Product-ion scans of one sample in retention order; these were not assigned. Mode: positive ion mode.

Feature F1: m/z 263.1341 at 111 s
165.101 | 4 / 183.781 | 4 / 196.012 | 6 / 201.136 | 5 / 222.002 | 5 / 222.146 | 4 / 251.009 | 5 / 261.129 | 100 / 263.135 | 40

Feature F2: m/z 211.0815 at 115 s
97.067 | 14 / 143.992 | 7 / 148.943 | 7 / 154.063 | 5 / 164.110 | 8 / 172.948 | 7 / 186.963 | 11 / 189.114 | 5 / 193.052 | 7 / 195.120 | 14 / 209.061 | 7 / 211.085 | 100

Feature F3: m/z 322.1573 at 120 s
101.058 | 7 / 138.079 | 6 / 149.060 | 10 / 172.015 | 6 / 173.107 | 10 / 193.069 | 6 / 204.087 | 8 / 212.107 | 7 / 227.120 | 5 / 228.883 | 7 / 233.067 | 4 / 248.932 | 8 / 260.114 | 6 / 263.088 | 4 / 264.066 | 4 / 267.913 | 8 / 274.120 | 5 / 277.100 | 6 / 280.184 | 6 / 300.078 | 5 / 303.069 | 6 / 303.141 | 100 / 304.140 | 13 / 305.149 | 10 / 320.193 | 6 / 322.153 | 27

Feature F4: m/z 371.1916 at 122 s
75.044 | 9 / 97.099 | 11 / 107.048 | 10 / 150.142 | 9 / 179.090 | 9 / 182.098 | 8 / 191.095 | 10 / 212.098 | 9 / 224.128 | 7 / 224.167 | 10 / 224.790 | 8 / 245.120 | 9 / 270.119 | 7 / 280.825 | 7 / 283.147 | 27 / 292.090 | 11 / 303.140 | 8 / 311.114 | 13 / 326.146 | 7 / 328.895 | 6 / 329.026 | 7 / 330.895 | 6 / 339.042 | 9 / 341.232 | 13 / 346.007 | 8 / 348.006 | 12 / 369.163 | 7 / 371.191 | 100

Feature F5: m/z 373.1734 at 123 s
139.092 | 9 / 144.106 | 9 / 146.060 | 10 / 158.085 | 8 / 169.106 | 11 / 185.101 | 9 / 201.010 | 11 / 208.096 | 8 / 210.108 | 9 / 223.111 | 10 / 239.249 | 8 / 243.134 | 14 / 243.836 | 8 / 252.129 | 11 / 277.195 | 11 / 283.137 | 25 / 285.010 | 10 / 317.138 | 8 / 320.863 | 8 / 326.132 | 8 / 327.992 | 14 / 337.004 | 9 / 339.965 | 9 / 354.305 | 9 / 358.013 | 13 / 371.139 | 9 / 371.191 | 94 / 373.170 | 100

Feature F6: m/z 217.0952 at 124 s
113.055 | 26 / 117.070 | 17 / 144.078 | 100 / 154.942 | 21 / 177.944 | 14 / 181.993 | 14 / 190.961 | 15 / 200.064 | 11 / 213.940 | 15

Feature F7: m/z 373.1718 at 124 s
137.058 | 12 / 140.073 | 7 / 156.051 | 7 / 180.982 | 7 / 186.091 | 6 / 209.098 | 7 / 215.096 | 7 / 244.115 | 8 / 268.065 | 6 / 283.138 | 29 / 294.996 | 8 / 298.701 | 9 / 300.053 | 9 / 309.985 | 7 / 317.155 | 9 / 319.725 | 9 / 329.093 | 6 / 330.081 | 6 / 333.137 | 6 / 335.255 | 8 / 341.136 | 7 / 349.003 | 11 / 350.873 | 7 / 352.040 | 8 / 357.171 | 8 / 357.207 | 6 / 371.194 | 39 / 373.173 | 100

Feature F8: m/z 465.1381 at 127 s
143.023 | 10 / 165.119 | 8 / 182.049 | 8 / 206.111 | 7 / 240.111 | 10 / 242.120 | 9 / 243.962 | 6 / 248.124 | 8 / 257.077 | 9 / 291.184 | 6 / 305.014 | 10 / 318.891 | 8 / 329.086 | 9 / 377.064 | 12 / 391.198 | 8 / 407.157 | 15 / 422.518 | 10 / 426.916 | 8 / 427.111 | 7 / 428.194 | 10 / 430.949 | 9 / 436.206 | 11 / 438.292 | 10 / 443.071 | 11 / 449.222 | 8 / 463.135 | 9 / 463.224 | 7 / 465.138 | 100

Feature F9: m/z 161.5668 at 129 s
84.959 | 8 / 100.028 | 17 / 100.993 | 35 / 113.039 | 19 / 113.993 | 12 / 118.999 | 14 / 126.045 | 94 / 127.048 | 11 / 139.052 | 100 / 139.963 | 12 / 140.988 | 16 / 145.021 | 21 / 148.055 | 64 / 157.020 | 9

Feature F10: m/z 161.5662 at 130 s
84.955 | 6 / 100.986 | 6 / 115.054 | 6 / 115.095 | 8 / 116.059 | 7 / 117.040 | 15 / 126.045 | 50 / 135.051 | 7 / 136.049 | 9 / 136.956 | 8 / 137.012 | 13 / 139.052 | 100 / 141.051 | 10 / 148.022 | 10 / 148.058 | 30

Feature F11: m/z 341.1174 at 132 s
85.064 | 7 / 118.999 | 7 / 131.005 | 6 / 142.101 | 7 / 149.130 | 7 / 180.052 | 9 / 182.078 | 6 / 196.139 | 11 / 204.932 | 7 / 210.991 | 6 / 214.086 | 8 / 232.059 | 6 / 233.065 | 7 / 240.091 | 6 / 246.144 | 9 / 267.096 | 10 / 273.008 | 5 / 273.077 | 5 / 280.092 | 10 / 295.096 | 7 / 314.209 | 7 / 323.175 | 11 / 327.194 | 5 / 334.919 | 5 / 339.019 | 8 / 339.199 | 6 / 339.249 | 6 / 341.119 | 100

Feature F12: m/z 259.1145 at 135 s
82.031 | 9 / 116.005 | 10 / 135.113 | 7 / 153.067 | 7 / 165.091 | 11 / 172.095 | 7 / 180.098 | 9 / 198.099 | 10 / 201.125 | 6 / 213.071 | 7 / 217.104 | 7 / 225.148 | 6 / 228.034 | 9 / 235.055 | 14 / 237.111 | 10 / 254.956 | 9 / 259.113 | 100

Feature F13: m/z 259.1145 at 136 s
101.004 | 12 / 120.081 | 5 / 161.096 | 10 / 177.032 | 13 / 195.092 | 7 / 197.048 | 10 / 198.107 | 7 / 212.912 | 9 / 248.953 | 11 / 252.915 | 11 / 259.116 | 100

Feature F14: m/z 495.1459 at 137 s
129.070 | 6 / 135.116 | 6 / 173.076 | 6 / 187.082 | 7 / 194.042 | 5 / 194.955 | 8 / 232.052 | 6 / 267.002 | 6 / 273.171 | 7 / 280.113 | 7 / 294.989 | 7 / 309.948 | 6 / 367.008 | 5 / 375.201 | 14 / 375.280 | 7 / 378.103 | 7 / 395.153 | 6 / 399.485 | 6 / 416.269 | 7 / 423.107 | 6 / 434.196 | 8 / 458.031 | 6 / 471.881 | 6 / 492.242 | 6 / 492.566 | 6 / 493.115 | 7 / 493.175 | 13 / 495.147 | 100

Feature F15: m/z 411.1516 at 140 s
189.046 | 23 / 207.049 | 8 / 233.071 | 16 / 251.082 | 11 / 259.081 | 6 / 277.098 | 7 / 321.126 | 9 / 341.213 | 4 / 365.147 | 100 / 366.155 | 15 / 367.163 | 6 / 409.212 | 6

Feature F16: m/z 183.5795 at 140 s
118.039 | 5 / 118.999 | 14 / 124.984 | 5 / 126.046 | 22 / 139.050 | 39 / 141.956 | 17 / 145.018 | 17 / 148.056 | 5 / 159.039 | 5 / 159.965 | 5 / 161.064 | 100 / 162.034 | 5 / 162.914 | 5 / 163.026 | 24 / 181.041 | 7

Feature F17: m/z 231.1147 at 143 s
130.064 | 11 / 143.074 | 15 / 144.082 | 6 / 146.061 | 5 / 156.082 | 4 / 157.088 | 5 / 158.096 | 100 / 159.099 | 5 / 168.079 | 13 / 172.089 | 4 / 185.106 | 7 / 188.072 | 16 / 196.074 | 4 / 214.085 | 33 / 215.083 | 8 / 231.113 | 74

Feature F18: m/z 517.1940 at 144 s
86.099 | 8 / 95.049 | 10 / 125.025 | 9 / 126.051 | 8 / 130.995 | 7 / 143.013 | 7 / 162.091 | 10 / 181.026 | 8 / 212.100 | 11 / 288.950 | 11 / 313.956 | 8 / 316.069 | 9 / 332.223 | 8 / 334.824 | 8 / 345.138 | 10 / 379.965 | 9 / 396.173 | 9 / 429.798 | 9 / 432.051 | 10 / 437.083 | 9 / 437.236 | 100 / 438.234 | 23 / 457.966 | 8 / 464.868 | 10 / 470.382 | 12 / 476.172 | 16 / 484.161 | 12 / 515.259 | 8

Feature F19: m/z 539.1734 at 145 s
133.087 | 4 / 140.065 | 6 / 158.995 | 4 / 170.097 | 4 / 177.167 | 4 / 178.121 | 6 / 232.122 | 3 / 236.924 | 4 / 318.067 | 5 / 323.052 | 4 / 339.045 | 7 / 340.217 | 5 / 375.206 | 3 / 396.973 | 5 / 413.180 | 5 / 418.088 | 3 / 419.184 | 5 / 419.219 | 10 / 421.118 | 5 / 437.182 | 3 / 445.269 | 4 / 453.126 | 3 / 454.122 | 4 / 499.941 | 5 / 524.194 | 4 / 526.263 | 4 / 537.201 | 4 / 539.175 | 100

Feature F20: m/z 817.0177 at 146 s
81.032 | 6 / 145.004 | 6 / 182.997 | 10 / 199.098 | 5 / 203.003 | 7 / 220.964 | 5 / 221.019 | 6 / 238.984 | 18 / 292.966 | 6 / 309.000 | 5 / 318.003 | 6 / 337.139 | 6 / 375.061 | 6 / 416.487 | 5 / 416.989 | 8 / 417.993 | 11 / 418.488 | 5 / 419.001 | 99 / 420.005 | 28 / 420.871 | 6 / 420.999 | 100 / 422.007 | 11 / 422.999 | 34 / 424.004 | 9 / 497.998 | 6 / 617.000 | 12 / 749.599 | 5 / 774.083 | 5

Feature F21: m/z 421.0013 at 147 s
138.095 | 5 / 163.015 | 7 / 165.009 | 8 / 200.997 | 5 / 213.171 | 6 / 220.990 | 4 / 221.019 | 11 / 223.013 | 6 / 238.966 | 5 / 240.977 | 12 / 257.079 | 5 / 329.902 | 4 / 360.222 | 5 / 405.176 | 5 / 419.002 | 99 / 421.001 | 100

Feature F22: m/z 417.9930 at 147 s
85.027 | 72 / 103.039 | 54 / 132.063 | 46 / 158.996 | 51 / 163.010 | 48 / 178.110 | 43 / 191.059 | 54 / 198.988 | 45 / 200.987 | 100 / 204.103 | 42 / 218.015 | 85 / 219.016 | 48 / 221.021 | 52 / 222.027 | 48 / 225.016 | 42 / 229.080 | 40 / 236.033 | 78 / 237.029 | 80 / 238.057 | 43 / 238.991 | 77 / 239.986 | 40 / 240.981 | 71 / 311.993 | 51 / 344.993 | 46 / 360.226 | 46 / 375.194 | 43 / 382.171 | 49 / 386.159 | 49

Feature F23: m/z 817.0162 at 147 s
95.086 | 10 / 127.041 | 10 / 163.013 | 10 / 205.122 | 10 / 208.969 | 10 / 220.046 | 10 / 230.053 | 10 / 231.120 | 11 / 233.092 | 9 / 238.978 | 11 / 263.044 | 9 / 350.919 | 11 / 418.095 | 12 / 419.007 | 100 / 420.105 | 10 / 421.003 | 93 / 422.009 | 21 / 423.008 | 25 / 428.688 | 9 / 474.170 | 9 / 483.058 | 9 / 488.498 | 16 / 497.106 | 17 / 536.993 | 9 / 569.318 | 12 / 617.014 | 12 / 640.200 | 13 / 715.320 | 13

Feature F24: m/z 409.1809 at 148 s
132.107 | 2 / 152.074 | 3 / 153.050 | 2 / 162.981 | 2 / 188.065 | 2 / 207.039 | 2 / 216.020 | 2 / 219.102 | 2 / 234.074 | 2 / 305.152 | 2 / 307.141 | 2 / 318.134 | 3 / 322.161 | 2 / 346.182 | 2 / 349.187 | 4 / 357.236 | 2 / 358.191 | 2 / 378.790 | 2 / 407.188 | 40 / 409.181 | 100

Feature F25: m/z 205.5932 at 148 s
89.058 | 7 / 119.001 | 12 / 130.061 | 5 / 133.100 | 4 / 138.045 | 5 / 139.053 | 28 / 143.000 | 5 / 145.015 | 11 / 148.058 | 15 / 152.059 | 6 / 156.012 | 4 / 160.057 | 10 / 161.065 | 100 / 162.065 | 7 / 163.028 | 18 / 181.038 | 12 / 182.010 | 5 / 182.119 | 5 / 183.077 | 77 / 184.082 | 9 / 187.032 | 5 / 189.038 | 21

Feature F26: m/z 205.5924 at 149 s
119.004 | 10 / 126.045 | 14 / 135.050 | 4 / 139.050 | 16 / 148.059 | 10 / 148.903 | 5 / 161.064 | 51 / 163.030 | 22 / 181.037 | 8 / 182.046 | 4 / 183.078 | 100 / 184.078 | 5 / 189.044 | 14

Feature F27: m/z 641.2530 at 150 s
89.059 | 12 / 133.085 | 19 / 156.011 | 8 / 177.112 | 13 / 271.032 | 13 / 371.229 | 100 / 372.228 | 21

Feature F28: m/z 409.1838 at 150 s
349.183 | 12 / 407.188 | 100 / 409.188 | 8

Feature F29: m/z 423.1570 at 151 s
251.079 | 4 / 363.163 | 14 / 421.168 | 100 / 423.158 | 80

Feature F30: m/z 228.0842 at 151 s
154.065 | 13 / 181.076 | 59 / 182.080 | 7 / 199.086 | 100 / 200.090 | 8 / 209.070 | 18 / 228.084 | 15

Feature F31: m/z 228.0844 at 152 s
154.064 | 12 / 181.076 | 65 / 182.078 | 9 / 199.086 | 100 / 200.089 | 14 / 209.071 | 18 / 228.084 | 20

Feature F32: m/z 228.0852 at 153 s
154.065 | 12 / 181.077 | 73 / 182.078 | 10 / 199.087 | 100 / 200.092 | 14 / 209.071 | 39 / 228.085 | 22

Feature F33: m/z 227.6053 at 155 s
89.058 | 5 / 90.067 | 7 / 100.990 | 8 / 119.010 | 6 / 126.044 | 6 / 139.052 | 25 / 145.016 | 26 / 148.055 | 12 / 152.056 | 5 / 154.066 | 12 / 161.066 | 76 / 163.029 | 38 / 174.068 | 6 / 180.093 | 7 / 181.043 | 7 / 181.074 | 15 / 182.083 | 6 / 183.076 | 74 / 189.043 | 43 / 196.085 | 8 / 199.086 | 43 / 205.091 | 100 / 207.053 | 63 / 207.086 | 5 / 208.090 | 7 / 209.066 | 9 / 215.061 | 7 / 225.065 | 18

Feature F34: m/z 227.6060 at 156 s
126.043 | 8 / 139.052 | 14 / 141.050 | 6 / 145.016 | 32 / 148.057 | 13 / 161.065 | 24 / 163.028 | 16 / 174.072 | 7 / 181.038 | 12 / 181.074 | 6 / 183.077 | 37 / 189.040 | 12 / 196.086 | 11 / 199.087 | 19 / 205.090 | 100 / 206.091 | 9 / 207.054 | 39

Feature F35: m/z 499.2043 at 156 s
145.018 | 6 / 207.053 | 9 / 233.073 | 9 / 251.080 | 10 / 277.098 | 9 / 303.116 | 11 / 409.177 | 4 / 453.197 | 100 / 454.162 | 4 / 454.202 | 22 / 455.208 | 7 / 479.239 | 5 / 497.255 | 14

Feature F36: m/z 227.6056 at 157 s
100.985 | 7 / 122.057 | 5 / 124.987 | 4 / 126.046 | 8 / 132.054 | 5 / 138.046 | 5 / 139.052 | 8 / 143.002 | 13 / 147.057 | 6 / 148.058 | 9 / 149.009 | 4 / 151.028 | 4 / 152.058 | 4 / 156.973 | 4 / 161.065 | 25 / 163.028 | 25 / 181.036 | 11 / 181.074 | 12 / 181.104 | 5 / 183.076 | 42 / 189.043 | 13 / 193.121 | 4 / 199.085 | 12 / 205.049 | 13 / 205.090 | 100 / 206.096 | 8 / 207.054 | 40 / 226.068 | 6

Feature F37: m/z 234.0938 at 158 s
84.079 | 5 / 119.003 | 6 / 125.086 | 11 / 132.033 | 8 / 133.076 | 5 / 139.052 | 32 / 145.022 | 5 / 146.044 | 6 / 152.947 | 5 / 159.034 | 6 / 160.124 | 8 / 161.064 | 25 / 162.069 | 5 / 163.026 | 6 / 168.061 | 6 / 171.081 | 5 / 174.077 | 7 / 181.066 | 7 / 183.081 | 35 / 185.041 | 6 / 189.064 | 4 / 196.079 | 7 / 205.090 | 20 / 207.055 | 10 / 212.063 | 7 / 214.036 | 9 / 228.965 | 5 / 234.093 | 100

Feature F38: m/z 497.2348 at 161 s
85.028 | 1 / 130.084 | 1 / 154.910 | 1 / 156.987 | 1 / 170.091 | 1 / 175.141 | 1 / 205.078 | 1 / 222.107 | 1 / 242.049 | 1 / 247.931 | 1 / 250.089 | 1 / 261.090 | 1 / 277.095 | 1 / 303.111 | 1 / 351.146 | 1 / 366.091 | 1 / 366.796 | 1 / 415.125 | 1 / 436.063 | 1 / 446.842 | 1 / 449.221 | 1 / 453.230 | 1 / 453.490 | 1 / 454.264 | 1 / 473.517 | 1 / 477.232 | 1 / 495.243 | 18 / 497.235 | 100

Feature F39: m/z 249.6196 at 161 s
89.059 | 9 / 127.054 | 5 / 143.003 | 5 / 145.016 | 14 / 160.055 | 10 / 161.066 | 46 / 163.027 | 32 / 174.072 | 18 / 181.037 | 11 / 182.069 | 7 / 183.078 | 45 / 184.079 | 6 / 189.043 | 51 / 196.087 | 16 / 205.090 | 24 / 207.052 | 82 / 208.061 | 7 / 218.096 | 7 / 219.095 | 5 / 225.063 | 5 / 227.103 | 100 / 228.109 | 11 / 230.105 | 4 / 233.069 | 31 / 234.079 | 11 / 240.110 | 7

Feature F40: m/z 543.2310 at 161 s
189.046 | 9 / 207.055 | 16 / 233.069 | 14 / 251.080 | 20 / 268.094 | 4 / 277.094 | 6 / 303.104 | 4 / 317.087 | 4 / 321.126 | 5 / 380.115 | 5 / 409.176 | 8 / 453.202 | 13 / 484.060 | 5 / 497.227 | 100 / 498.232 | 24 / 500.227 | 6 / 523.264 | 5 / 541.214 | 5 / 541.280 | 17

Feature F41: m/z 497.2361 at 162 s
437.235 | 15 / 438.235 | 3 / 495.241 | 84 / 497.235 | 100

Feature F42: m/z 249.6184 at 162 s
139.050 | 5 / 145.017 | 16 / 161.066 | 27 / 163.026 | 19 / 174.075 | 10 / 181.037 | 9 / 183.078 | 11 / 189.043 | 19 / 196.086 | 7 / 205.093 | 35 / 207.055 | 42 / 225.062 | 5 / 227.104 | 100 / 233.070 | 35

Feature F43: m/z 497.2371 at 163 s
437.235 | 13 / 495.241 | 100 / 497.240 | 9

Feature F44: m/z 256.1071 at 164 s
126.045 | 7 / 139.049 | 6 / 147.032 | 6 / 159.051 | 20 / 159.081 | 10 / 160.040 | 7 / 161.065 | 26 / 163.022 | 12 / 164.052 | 7 / 169.050 | 8 / 178.999 | 7 / 181.062 | 17 / 182.057 | 6 / 183.077 | 38 / 184.083 | 6 / 195.055 | 9 / 205.094 | 14 / 207.050 | 8 / 208.059 | 6 / 214.996 | 7 / 215.061 | 6 / 218.096 | 6 / 218.856 | 8 / 227.103 | 27 / 228.100 | 7 / 234.920 | 6 / 251.094 | 6 / 256.107 | 100

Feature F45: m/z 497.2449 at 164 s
437.234 | 11 / 495.241 | 100 / 497.244 | 6

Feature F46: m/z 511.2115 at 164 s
451.212 | 14 / 509.220 | 100 / 511.213 | 54

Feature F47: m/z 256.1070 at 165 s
79.023 | 6 / 89.059 | 6 / 98.977 | 5 / 133.088 | 8 / 139.053 | 6 / 145.017 | 6 / 148.061 | 7 / 161.066 | 6 / 161.103 | 7 / 169.058 | 5 / 183.077 | 7 / 189.057 | 10 / 197.113 | 4 / 203.070 | 8 / 207.053 | 5 / 207.067 | 6 / 217.044 | 4 / 218.030 | 5 / 226.056 | 13 / 227.102 | 11 / 237.061 | 5 / 239.151 | 8 / 250.070 | 5 / 256.106 | 100

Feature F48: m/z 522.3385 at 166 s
89.060 | 43 / 133.086 | 46 / 177.112 | 20 / 221.138 | 6 / 503.306 | 100 / 504.309 | 21 / 505.311 | 4 / 520.332 | 84 / 522.341 | 5

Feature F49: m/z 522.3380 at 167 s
89.060 | 39 / 133.086 | 43 / 177.112 | 21 / 221.138 | 7 / 503.306 | 100 / 504.310 | 21 / 505.311 | 4 / 520.333 | 89 / 522.336 | 5

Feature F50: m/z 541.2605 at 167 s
410.184 | 1 / 456.182 | 1 / 481.254 | 1 / 538.279 | 1 / 539.104 | 1 / 539.197 | 2 / 539.268 | 27 / 541.262 | 100

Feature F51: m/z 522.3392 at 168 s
89.060 | 38 / 133.086 | 43 / 177.112 | 21 / 221.138 | 7 / 265.164 | 5 / 503.306 | 100 / 504.310 | 21 / 505.310 | 5 / 520.333 | 92 / 522.338 | 5

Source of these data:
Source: Homo sapiens
Acquired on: maXis
Study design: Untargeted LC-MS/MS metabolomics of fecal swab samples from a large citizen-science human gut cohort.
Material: feces
Extract: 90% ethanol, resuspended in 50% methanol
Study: AmericanGut3K dataset
